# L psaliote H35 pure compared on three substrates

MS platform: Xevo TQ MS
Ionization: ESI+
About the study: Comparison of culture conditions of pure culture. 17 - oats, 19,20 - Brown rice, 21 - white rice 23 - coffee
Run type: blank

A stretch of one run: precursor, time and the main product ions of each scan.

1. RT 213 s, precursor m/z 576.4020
Mass,RA
576.402,0.74
561.397,0.69
558.402,0.50
543.391,1.00
543.369,0.44
538.138,0.31
520.103,0.34
515.362,0.30
512.118,0.33
504.251,0.49
494.522,0.32
479.124,0.30
435.069,0.34
414.107,0.34
408.891,0.32
404.739,0.36
400.718,0.35
385.222,0.38
377.265,0.34
367.019,0.35
363.796,0.44
277.165,0.38
266.165,0.40
250.968,0.38
172.084,0.51
157.099,0.54
134.106,0.41
121.109,0.37

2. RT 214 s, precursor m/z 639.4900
Mass,RA
639.494,1.00
611.421,0.05
602.118,0.06
596.323,0.06
570.987,0.07
556.958,0.07
546.420,0.14
530.681,0.07
518.990,0.07
494.724,0.05
491.768,0.14
491.418,0.05
487.831,0.06
483.020,0.05
473.098,0.05
452.885,0.05
452.209,0.10
444.347,0.05
442.527,0.05
435.504,0.06
430.853,0.08
423.288,0.05
383.921,0.05
352.086,0.06
300.008,0.06
251.177,0.09
206.164,0.05
89.063,0.05

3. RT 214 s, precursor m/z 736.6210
Mass,RA
692.798,0.32
682.309,0.40
608.004,0.28
586.073,0.28
568.083,0.34
566.542,0.49
566.160,0.28
565.927,0.45
561.009,0.49
541.760,0.41
527.969,0.57
521.181,0.29
519.814,0.52
516.127,0.33
498.383,0.46
481.379,0.32
480.377,0.30
475.397,0.38
474.381,1.00
467.975,0.41
459.092,0.28
455.179,0.30
442.991,0.28
425.229,0.46
339.107,0.38
289.121,0.33
141.957,0.39
95.085,0.37

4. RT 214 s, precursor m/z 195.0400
Mass,RA
139.069,0.05
138.067,1.00
113.964,0.29
110.072,0.09
72.937,0.08

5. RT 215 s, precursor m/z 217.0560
Mass,RA
202.048,0.06
201.045,0.13
142.069,0.04
141.009,0.10
137.988,0.33
133.926,0.18
128.949,0.12
117.937,0.07
96.963,1.00
92.900,0.07

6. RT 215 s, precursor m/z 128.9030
Mass,RA
113.959,1.00
103.059,0.34
87.003,0.37
50.050,0.28

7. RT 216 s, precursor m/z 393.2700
Mass,RA
376.303,0.35
355.161,0.38
353.166,0.56
337.015,0.31
333.250,0.32
331.731,0.36
326.333,0.33
313.799,0.46
312.958,0.32
312.894,0.43
312.808,0.72
309.217,0.31
308.850,0.45
299.241,0.31
296.219,0.38
292.224,0.34
273.178,0.33
269.189,0.85
268.192,1.00
268.176,0.76
264.186,0.34
256.045,0.34
254.869,0.57
229.064,0.31
227.030,0.30
223.035,0.37
200.985,0.30
133.979,0.37

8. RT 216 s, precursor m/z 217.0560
Mass,RA
205.123,0.12
205.079,0.07
202.123,0.05
201.054,0.21
201.042,0.20
191.108,0.09
183.106,0.06
176.973,0.06
175.104,0.07
175.087,0.12
175.013,0.10
174.955,0.05
159.021,0.15
156.081,0.07
155.090,0.04
153.002,0.05
141.011,0.23
137.990,0.43
137.981,0.37
137.925,0.06
136.988,0.06
135.924,0.22
133.930,0.42
128.950,0.18
100.960,0.06
96.962,1.00
94.971,0.05
55.936,0.14

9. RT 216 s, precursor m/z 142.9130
Mass,RA
141.072,0.05
132.066,0.06
131.072,0.06
117.069,0.05
105.953,0.08
103.955,0.27
102.015,1.00
100.957,0.22
86.005,0.08
82.943,0.10

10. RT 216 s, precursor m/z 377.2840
Mass,RA
361.290,0.24
337.184,0.33
337.168,0.12
336.182,0.12
336.139,0.12
335.169,0.62
334.155,0.14
333.151,0.12
307.240,0.21
305.223,0.18
294.238,0.20
293.225,0.40
283.241,0.15
254.200,0.12
252.182,0.32
251.187,0.49
251.176,1.00
250.170,0.15
238.068,0.15
235.147,0.17
225.156,0.14
211.145,0.11
209.130,0.18
198.136,0.17
197.129,0.23
159.117,0.35
157.105,0.12
141.971,0.12

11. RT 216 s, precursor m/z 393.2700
Mass,RA
377.328,0.19
355.319,0.10
355.000,0.10
352.112,0.10
319.956,0.13
313.801,0.11
312.815,0.14
311.128,0.15
311.041,0.19
296.155,0.13
272.782,0.15
271.782,0.12
271.331,0.11
269.185,0.42
268.183,1.00
267.168,0.16
254.868,0.19
239.795,0.11
227.146,0.11
219.216,0.12
213.168,0.13
201.986,0.26
199.110,0.10
161.969,0.15
156.990,0.10
133.101,0.10
131.088,0.11
101.969,0.11

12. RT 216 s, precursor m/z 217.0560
Mass,RA
202.052,0.10
201.046,0.38
198.019,0.07
192.008,0.05
179.108,0.08
178.013,0.19
176.015,0.06
174.996,0.07
171.032,0.08
164.985,0.05
161.095,0.05
159.021,0.16
158.963,0.05
141.011,0.48
137.988,0.94
135.992,0.12
134.985,0.06
134.933,0.07
133.931,0.50
128.950,0.12
127.967,0.10
114.966,0.06
96.961,1.00
94.963,0.11
93.899,0.07
92.903,0.07
92.042,0.17
88.968,0.05

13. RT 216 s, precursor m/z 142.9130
Mass,RA
141.077,0.10
123.985,0.06
121.960,0.06
120.024,0.09
118.043,0.05
104.955,0.05
103.956,0.68
103.948,0.23
102.954,0.08
102.013,1.00
100.958,0.17
82.941,0.06
69.013,0.08
60.989,0.18

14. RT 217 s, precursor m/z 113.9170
Mass,RA
90.050,1.00

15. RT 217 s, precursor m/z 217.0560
Mass,RA
217.059,0.07
205.118,0.11
201.055,0.10
201.042,0.07
178.014,0.06
161.056,0.05
159.997,0.06
159.023,0.05
146.090,0.05
141.028,0.06
141.009,0.17
137.989,0.42
135.927,0.11
133.931,0.17
128.950,0.17
116.060,0.05
114.973,0.14
112.978,0.05
104.946,0.06
96.962,1.00
94.966,0.08
94.901,0.05
92.901,0.12
77.039,0.04

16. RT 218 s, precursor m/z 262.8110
Mass,RA
261.127,0.68
250.969,0.51
237.105,0.39
231.960,0.54
223.109,0.50
215.104,0.43
180.960,0.41
180.893,0.47
168.028,0.96
166.920,0.52
151.924,1.00
149.135,0.40
133.922,0.53
122.976,0.46
105.041,0.47
71.960,0.44
70.895,0.41
65.924,0.43
59.017,0.71

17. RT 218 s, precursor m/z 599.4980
Mass,RA
599.499,1.00
578.857,0.10
561.635,0.10
561.453,0.08
561.433,0.08
560.317,0.07
556.272,0.07
545.204,0.09
522.674,0.14
518.325,0.06
470.557,0.08
469.909,0.12
452.195,0.06
443.138,0.06
427.217,0.09
353.768,0.07
310.893,0.07
296.168,0.07
295.166,0.09
274.814,0.06
213.120,0.06
210.145,0.09
162.971,0.08
151.145,0.08
138.033,0.14
124.085,0.07
123.119,0.07
87.045,0.06

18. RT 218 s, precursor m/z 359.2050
Mass,RA
344.022,0.35
343.233,0.30
341.018,0.32
321.143,0.78
320.117,0.59
318.155,0.49
317.106,0.22
316.957,0.22
300.875,0.23
281.122,0.67
279.100,0.38
278.890,0.26
278.087,0.27
277.830,0.24
275.985,0.20
263.008,0.20
256.900,0.26
253.078,0.21
245.204,0.48
238.868,0.25
236.976,1.00
234.994,0.40
227.049,0.36
223.131,0.31
212.969,0.35
210.900,0.22
188.074,0.23
173.974,0.20

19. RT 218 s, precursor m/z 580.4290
Mass,RA
571.335,0.42
569.089,0.38
563.463,0.36
525.093,0.42
518.700,0.38
517.322,0.41
500.665,0.44
480.996,0.40
461.334,0.52
457.162,0.44
452.729,0.39
431.381,0.35
306.776,0.59
301.081,0.50
295.168,0.71
279.165,0.36
278.174,1.00
278.157,0.53
276.147,0.42
250.137,0.56
241.199,0.36
237.121,0.40
213.120,0.62
145.064,0.50
133.100,0.97
132.049,0.37
131.054,0.46
121.062,0.44

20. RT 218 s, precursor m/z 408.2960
Mass,RA
391.300,0.23
369.246,0.21
369.136,0.24
368.240,1.00
368.224,0.29
350.297,0.18
335.170,0.66
328.175,0.21
327.214,0.36
327.146,0.18
321.219,0.31
310.159,0.22
281.207,0.18
268.108,0.33
254.099,0.26
240.081,0.45
226.062,0.18
225.157,0.28
212.051,0.21
198.038,0.33
191.095,0.20
184.015,0.22
176.880,0.17
173.093,0.19
170.001,0.71
160.051,0.17
155.982,0.39
113.967,0.21

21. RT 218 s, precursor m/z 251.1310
Mass,RA
251.131,0.27
237.167,0.25
237.024,0.17
236.157,0.16
236.030,0.22
234.157,0.20
219.058,0.16
214.053,0.18
212.134,0.25
211.042,0.32
210.035,0.15
209.940,0.25
209.131,0.49
201.047,1.00
196.119,0.16
192.977,0.81
190.932,0.75
179.893,0.16
177.984,0.16
177.898,0.30
177.005,0.32
176.000,0.18
169.904,0.47
168.011,0.16
167.852,0.29
157.097,0.17
155.083,0.29
149.906,0.26

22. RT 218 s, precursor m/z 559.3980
Mass,RA
543.383,0.48
490.130,0.33
462.702,0.37
458.402,0.34
450.099,0.37
445.040,0.43
440.131,0.46
432.450,0.38
427.818,0.38
412.080,0.55
359.028,0.39
337.185,0.36
319.212,0.34
312.157,0.37
299.192,0.39
285.099,1.00
281.196,0.58
279.172,0.42
267.169,0.33
263.179,0.43
263.144,0.48
233.036,0.34
220.873,0.34
211.137,0.37
187.108,0.40
183.115,0.36
133.066,0.42
131.090,0.58

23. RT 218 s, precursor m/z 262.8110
Mass,RA
246.108,0.25
245.234,0.22
244.089,0.25
224.055,0.19
223.925,0.20
223.181,0.27
223.106,0.18
222.995,0.24
221.999,0.21
221.986,0.45
221.928,0.19
221.114,0.30
220.911,0.24
219.007,0.34
209.965,0.24
207.038,0.27
207.009,0.19
205.912,0.25
204.066,0.37
186.041,0.22
180.996,0.32
180.969,0.19
180.959,0.29
180.947,0.24
172.059,0.23
168.032,0.24
151.921,1.00
151.910,0.33

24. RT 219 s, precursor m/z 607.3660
Mass,RA
576.747,0.48
569.421,0.54
569.070,0.40
568.365,0.35
523.264,1.00
518.493,0.38
475.961,0.38
472.704,0.45
465.825,0.43
450.210,0.35
417.371,0.41
412.121,0.46
409.123,0.33
397.812,0.35
382.227,0.54
371.836,0.41
368.944,0.49
367.890,0.66
352.014,0.37
321.121,0.43
285.104,0.33
281.054,0.38
203.859,0.35
185.015,0.55
177.108,0.33
131.085,0.37
89.062,0.43
73.029,0.62

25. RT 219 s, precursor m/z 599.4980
Mass,RA
599.504,1.00
585.543,0.07
530.447,0.08
527.492,0.07
502.402,0.07
501.185,0.08
468.395,0.08
463.339,0.07
450.911,0.06
434.711,0.06
423.168,0.07
404.715,0.05
387.725,0.06
381.846,0.06
346.084,0.11
344.074,0.06
323.103,0.06
319.251,0.11
313.052,0.06
301.925,0.06
267.208,0.12
221.008,0.06
168.103,0.06
157.104,0.09
145.965,0.07
119.090,0.09
102.070,0.07
95.085,0.09

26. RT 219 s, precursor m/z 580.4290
Mass,RA
565.431,0.59
564.675,0.49
561.416,0.58
483.221,0.58
483.113,1.00
471.746,0.43
461.312,0.58
448.084,0.45
441.867,0.43
437.778,0.47
434.969,0.82
434.747,0.55
411.841,0.53
406.930,0.48
397.356,0.51
384.794,0.49
335.328,0.73
333.150,0.47
295.984,0.47
263.149,0.75
251.174,0.62
200.126,0.49
187.074,0.82
183.076,0.48
149.135,0.50
139.036,0.47
120.080,0.44
118.079,0.46

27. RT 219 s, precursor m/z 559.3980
Mass,RA
543.373,0.72
520.417,0.44
518.158,0.63
517.309,0.50
469.800,0.72
452.091,0.48
447.869,0.51
447.209,0.48
433.255,0.48
431.848,0.40
419.883,0.50
416.238,0.53
412.087,0.56
360.392,0.72
311.838,1.00
311.157,0.58
285.106,0.98
281.199,0.60
279.179,0.52
279.093,0.45
277.855,0.42
276.151,0.40
263.141,0.63
197.097,0.79
158.072,0.52
146.065,0.44
145.066,0.75
140.143,0.55

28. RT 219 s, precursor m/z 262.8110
Mass,RA
248.130,0.20
234.866,0.35
225.138,0.19
224.905,0.15
224.073,0.21
224.001,0.17
223.911,1.00
223.112,0.44
221.130,0.22
207.034,0.67
195.920,0.25
192.980,0.15
189.167,0.15
181.000,0.24
180.952,0.15
177.032,0.38
174.931,0.17
169.935,0.23
168.031,0.19
165.057,0.17
159.021,0.27
152.964,0.15
151.926,0.73
149.922,0.17
138.959,0.18
137.968,0.19
111.960,0.16
109.980,0.17

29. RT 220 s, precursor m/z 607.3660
Mass,RA
607.361,0.31
605.848,0.26
579.700,0.34
548.555,1.00
477.980,0.46
475.487,0.33
473.748,0.27
472.283,0.26
470.437,0.30
459.143,0.37
454.104,0.37
448.187,0.25
444.073,0.27
441.344,0.35
410.841,0.36
396.171,0.33
387.732,0.28
377.769,0.40
357.854,0.36
349.257,0.28
339.022,0.30
333.985,0.37
325.156,0.60
311.952,0.71
295.178,0.30
267.001,0.44
160.043,0.27
159.951,0.37

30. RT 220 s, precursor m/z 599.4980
Mass,RA
561.442,0.73
543.482,0.50
508.926,0.48
504.787,0.51
490.494,0.48
448.082,0.55
439.270,0.58
422.959,0.59
422.056,0.96
405.056,0.50
397.415,0.66
380.380,0.84
352.890,0.63
350.268,0.62
337.277,0.64
331.302,0.52
320.257,1.00
313.171,0.57
269.191,0.73
264.227,0.57
263.234,0.48
251.069,0.58
249.184,0.48
177.168,0.47
170.063,0.73
153.974,0.62
149.129,0.53
135.114,0.59

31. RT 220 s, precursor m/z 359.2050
Mass,RA
342.266,0.44
341.029,0.34
319.044,1.00
314.265,0.40
314.083,0.36
300.252,0.39
298.191,0.43
298.114,0.46
296.260,0.58
281.124,0.54
279.963,0.70
279.109,0.77
277.097,0.84
276.033,0.67
275.895,0.75
275.879,0.88
272.913,0.51
266.248,0.37
259.049,0.36
257.974,0.36
249.071,0.76
244.205,0.34
236.967,0.71
236.827,0.60
204.969,0.38
168.868,0.46
165.087,0.38
162.991,0.55

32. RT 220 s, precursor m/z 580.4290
Mass,RA
580.429,0.52
540.319,0.54
520.125,0.49
495.089,0.42
491.109,0.74
477.374,0.52
463.466,0.49
462.995,0.75
455.124,0.62
452.830,0.49
450.938,0.44
432.982,0.90
425.057,0.42
397.377,0.64
386.080,0.50
303.179,0.57
281.195,0.99
279.185,0.60
278.172,0.87
277.972,0.46
236.126,0.49
217.107,0.54
171.120,0.57
168.007,0.49
145.070,0.59
133.062,0.50
131.051,1.00
117.074,0.46

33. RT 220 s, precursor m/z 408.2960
Mass,RA
408.290,0.57
388.330,0.28
371.103,0.25
369.237,0.28
368.235,1.00
340.077,0.21
335.169,0.67
327.223,0.32
327.206,0.29
324.144,0.21
310.150,0.24
287.868,0.21
282.207,0.32
282.128,0.28
268.110,0.31
254.095,0.41
252.087,0.20
240.084,0.25
226.070,0.38
212.047,0.41
210.029,0.22
209.038,0.24
198.033,0.50
182.020,0.44
170.001,0.28
155.989,0.42
141.971,0.31
134.101,0.20

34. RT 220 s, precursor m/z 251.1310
Mass,RA
234.113,0.11
233.080,0.11
227.013,0.12
223.143,0.15
210.990,0.26
209.131,0.15
209.012,0.24
208.946,0.22
201.047,1.00
193.985,0.38
192.980,0.50
190.942,0.14
190.929,0.11
187.924,0.10
185.935,0.10
183.114,0.18
177.994,0.12
177.006,0.12
171.118,0.10
168.865,0.18
167.923,0.15
167.916,0.49
167.857,0.19
157.108,0.21
155.088,0.15
145.103,0.11
134.973,0.16
95.089,0.13

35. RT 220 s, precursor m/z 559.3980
Mass,RA
523.630,0.40
521.185,0.52
517.728,0.71
494.693,0.37
492.073,0.37
478.112,0.32
457.075,0.34
419.759,0.33
416.082,0.35
412.080,0.48
402.688,0.41
390.872,0.33
373.397,0.49
316.922,0.37
281.200,0.65
281.186,0.35
280.189,0.34
279.174,0.79
274.136,0.35
263.171,0.54
240.147,0.33
191.067,0.34
170.121,0.33
157.056,0.48
145.066,0.55
141.133,0.49
133.102,1.00
105.069,0.45

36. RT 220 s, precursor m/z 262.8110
Mass,RA
249.129,0.29
238.092,0.38
227.118,0.31
225.151,0.77
224.940,0.34
223.905,0.45
223.118,0.83
222.167,0.31
222.115,0.82
221.988,0.53
207.117,0.53
205.907,0.28
204.943,0.39
190.096,0.29
182.962,0.90
182.076,0.84
177.034,0.28
169.932,0.33
168.029,0.36
159.083,0.29
159.027,0.68
152.142,0.48
151.930,1.00
151.919,0.80
146.981,0.44
139.977,0.56
132.983,0.34
123.046,0.44

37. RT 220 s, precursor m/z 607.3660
Mass,RA
591.938,0.29
569.395,0.29
569.210,0.38
540.057,0.47
530.918,0.26
527.964,0.26
513.840,0.55
507.976,0.52
502.208,0.45
482.935,0.28
467.116,0.26
457.046,0.38
455.082,0.30
446.184,0.43
427.099,0.30
420.419,0.38
365.893,0.26
355.075,1.00
355.057,0.42
348.033,0.27
331.967,0.30
317.306,0.37
286.994,0.26
261.089,0.28
250.061,0.32
237.869,0.26
187.073,0.25
184.076,0.25

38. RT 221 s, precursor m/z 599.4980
Mass,RA
599.507,1.00
561.436,0.07
559.442,0.10
543.489,0.16
516.050,0.07
502.712,0.07
498.037,0.09
458.131,0.07
444.239,0.06
443.949,0.09
443.870,0.09
438.275,0.06
421.203,0.07
419.866,0.11
418.349,0.07
402.968,0.06
402.460,0.08
381.085,0.07
352.652,0.07
328.132,0.10
267.042,0.07
263.240,0.07
247.070,0.07
180.101,0.07
177.105,0.10
175.147,0.07
141.067,0.07
110.096,0.07

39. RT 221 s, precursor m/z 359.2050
Mass,RA
359.204,0.59
342.256,0.30
341.013,0.46
334.857,0.33
318.019,0.31
317.131,0.33
315.102,0.26
304.225,0.25
301.883,0.28
300.807,0.30
291.088,0.48
281.127,1.00
281.111,0.51
279.105,0.77
278.087,0.69
277.083,0.79
275.943,0.37
254.868,0.30
244.198,0.37
236.972,0.71
232.943,0.25
230.894,0.67
218.961,0.39
213.010,0.46
207.177,0.32
202.125,0.32
202.010,0.26
147.115,0.66

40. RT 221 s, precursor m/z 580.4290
Mass,RA
580.430,0.44
563.436,0.55
562.462,0.41
456.773,0.41
450.137,0.41
439.933,0.50
366.444,0.42
345.725,0.36
320.149,0.49
295.177,0.38
285.182,0.48
279.174,0.59
223.109,0.43
215.087,0.36
212.070,0.42
199.146,0.33
199.115,0.33
160.043,0.34
146.074,0.50
145.062,0.53
133.103,0.47
133.066,0.35
133.057,0.38
132.056,1.00
131.053,0.47
131.046,0.56
109.102,0.37
105.074,0.39

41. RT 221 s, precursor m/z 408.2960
Mass,RA
408.296,0.17
393.314,0.22
368.995,0.19
368.235,1.00
345.219,0.18
336.173,0.26
335.174,0.24
335.155,0.29
333.152,0.20
329.237,0.43
327.211,0.35
325.143,0.19
310.166,0.21
300.830,0.24
283.204,0.19
268.106,0.22
255.101,0.29
251.178,0.18
250.165,0.33
240.088,0.33
226.068,0.25
226.053,0.21
198.041,0.21
184.018,0.47
170.005,0.34
155.987,0.26
141.971,0.23
83.086,0.21

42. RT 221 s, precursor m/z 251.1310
Mass,RA
251.132,0.25
234.090,0.16
232.052,0.20
223.152,0.25
217.954,0.17
212.141,0.35
210.986,0.17
210.010,0.18
209.137,0.23
209.126,0.19
208.941,0.21
202.045,0.21
201.045,1.00
197.128,0.22
196.112,0.21
195.112,0.38
192.983,0.39
190.934,0.44
183.118,0.15
182.088,0.21
178.001,0.28
175.999,0.40
169.911,0.18
167.911,0.26
167.861,0.17
153.997,0.19
139.959,0.15
133.104,0.27

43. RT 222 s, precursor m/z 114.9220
Mass,RA
77.038,0.84
58.065,1.00

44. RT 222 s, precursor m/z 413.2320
Mass,RA
397.063,0.62
395.366,1.00
376.015,0.45
367.115,0.62
353.203,0.44
351.835,0.59
351.147,0.46
346.935,0.52
337.185,0.51
334.019,0.84
333.166,0.57
332.972,0.75
331.958,0.63
330.053,0.57
328.897,0.50
325.808,0.49
313.780,0.74
313.310,0.57
292.802,0.51
286.841,0.53
279.102,0.56
191.108,0.50
183.971,0.46
175.146,0.57
150.064,0.77
136.126,0.59
133.987,0.47
125.135,0.47

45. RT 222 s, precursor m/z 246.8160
Mass,RA
235.149,0.28
219.059,0.23
209.025,0.22
208.890,0.35
207.034,0.17
206.971,0.25
206.960,0.18
206.914,0.28
205.035,0.17
204.912,0.26
201.050,1.00
201.037,0.28
193.047,0.22
192.972,0.41
190.935,0.69
188.907,0.24
187.029,0.26
176.003,0.84
171.086,0.17
167.919,0.24
167.860,0.63
167.014,0.25
166.941,0.19
149.905,0.21
143.079,0.20
134.983,0.24
125.900,0.21
81.033,0.20

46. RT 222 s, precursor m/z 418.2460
Mass,RA
395.239,0.05
379.029,0.06
378.323,0.24
377.323,1.00
376.326,0.06
373.019,0.04
371.051,0.04
364.182,0.07
337.182,0.05
336.171,0.05
336.022,0.10
335.169,0.17
335.031,0.15
334.841,0.05
334.162,0.06
316.950,0.05
310.379,0.05
300.978,0.04
291.078,0.05
265.212,0.12
265.194,0.15
235.041,0.04
232.098,0.04
231.855,0.05
189.103,0.06
153.068,0.17

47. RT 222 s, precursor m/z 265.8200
Mass,RA
250.185,0.19
249.127,0.16
248.059,0.22
233.110,0.16
231.861,0.19
228.229,0.49
228.001,0.17
225.935,0.16
225.901,0.25
225.148,0.22
224.096,0.19
223.914,0.20
193.170,0.36
184.966,0.30
184.029,0.40
183.902,0.16
182.897,0.18
171.128,0.18
169.034,0.46
168.887,0.34
164.962,0.17
160.926,0.22
151.922,1.00
141.956,0.23
133.907,0.37
123.114,0.16
119.997,0.27
118.080,0.16

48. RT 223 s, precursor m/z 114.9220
Mass,RA
88.045,1.00
59.077,0.85

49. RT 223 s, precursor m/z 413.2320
Mass,RA
394.280,0.34
375.281,0.34
374.151,0.45
373.118,0.40
354.143,0.38
345.948,0.38
335.163,0.46
335.027,0.42
334.023,0.44
332.988,0.55
332.004,0.46
330.826,0.45
330.091,0.51
329.982,0.62
319.045,0.34
314.770,0.41
313.787,0.42
312.175,0.43
305.831,0.34
295.058,0.48
288.195,0.36
284.789,0.42
284.775,0.43
257.033,0.45
255.170,0.43
229.969,0.33
119.051,1.00
109.061,0.39

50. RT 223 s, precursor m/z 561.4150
Mass,RA
557.288,0.24
552.456,0.27
545.440,0.19
523.255,0.25
478.906,0.23
478.095,0.28
464.885,0.32
447.091,0.29
430.131,0.18
414.724,0.23
395.876,0.20
390.719,0.26
390.141,0.24
389.713,0.29
379.705,0.28
333.061,0.33
323.278,0.22
285.115,0.36
285.098,1.00
281.189,0.71
263.157,0.30
244.093,0.19
236.118,0.20
183.079,0.18
171.083,0.19
145.065,0.48
131.048,0.39
123.082,0.18

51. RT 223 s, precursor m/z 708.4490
Mass,RA
667.189,0.47
623.291,0.67
622.041,0.98
607.716,0.51
604.698,0.75
591.258,0.42
588.955,0.41
580.308,0.41
575.505,0.49
564.012,0.46
561.919,0.41
536.748,0.71
536.724,0.41
529.231,0.77
523.336,0.63
511.981,1.00
510.275,0.56
508.092,0.67
500.249,0.51
499.739,0.47
494.131,0.46
471.173,0.45
410.007,0.40
310.216,0.54
276.261,0.55
237.933,0.58
199.147,0.42
182.058,0.44
